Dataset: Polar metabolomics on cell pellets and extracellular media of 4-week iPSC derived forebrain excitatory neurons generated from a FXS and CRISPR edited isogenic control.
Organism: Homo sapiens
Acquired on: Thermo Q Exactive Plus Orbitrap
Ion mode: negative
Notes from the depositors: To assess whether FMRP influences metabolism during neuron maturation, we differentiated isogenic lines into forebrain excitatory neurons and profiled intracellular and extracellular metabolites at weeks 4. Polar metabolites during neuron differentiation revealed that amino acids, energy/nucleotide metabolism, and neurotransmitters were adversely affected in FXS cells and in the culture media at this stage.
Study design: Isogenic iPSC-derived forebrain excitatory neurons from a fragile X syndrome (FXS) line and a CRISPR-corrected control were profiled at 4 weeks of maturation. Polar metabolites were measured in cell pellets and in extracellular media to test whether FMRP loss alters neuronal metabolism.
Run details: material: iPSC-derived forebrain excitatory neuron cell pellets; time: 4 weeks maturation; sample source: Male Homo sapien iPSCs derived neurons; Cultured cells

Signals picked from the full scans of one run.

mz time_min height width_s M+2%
98.948 2.94 3.6e5 11 -
212.075 2.94 1.6e5 20 -
123.044 2.94 1.5e5 23 -
143.082 2.94 1.4e5 9 -
215.009 2.94 1.3e5 10 -
96.019 2.94 1.3e5 10 -
222.100 2.97 4.5e5 27 -
133.065 2.97 1.5e5 135 -
147.075 2.97 1.1e5 27 -
141.091 2.97 1.1e5 11 -
73.016 2.99 6.3e5 116 -
144.043 2.99 1.7e5 9 -
185.154 2.99 1.4e5 6 -
174.086 2.99 1.3e5 14 -
72.992 3.01 1.9e5 46 -
163.050 3.01 1.3e5 29 -
173.065 3.01 1.3e5 9 -
165.066 3.01 1.2e5 22 -
77.013 3.01 1.1e5 6 -
110.043 3.04 6.0e5 141 -
234.100 3.04 2.2e5 6 -
84.044 3.04 1.8e5 45 -
139.014 3.04 1.8e5 55 -
171.030 3.04 1.7e5 20 -
123.038 3.04 1.6e5 20 -
217.109 3.04 1.4e5 9 -
106.016 3.04 1.3e5 6 -
188.046 3.04 1.3e5 17 -
205.109 3.04 1.2e5 6 -
148.014 3.04 1.1e5 9 -
137.058 3.04 9.7e4 7 -
102.063 3.06 3.0e5 39 -
353.049 3.09 5.5e5 20 -
128.932 3.09 2.6e5 130 -
192.981 3.09 1.6e5 16 -
91.039 3.09 1.2e5 14 -
135.011 3.13 2.8e5 26 -
99.044 3.13 1.3e5 38 -
109.051 3.13 1.1e5 6 -
154.025 3.13 1.1e5 19 -
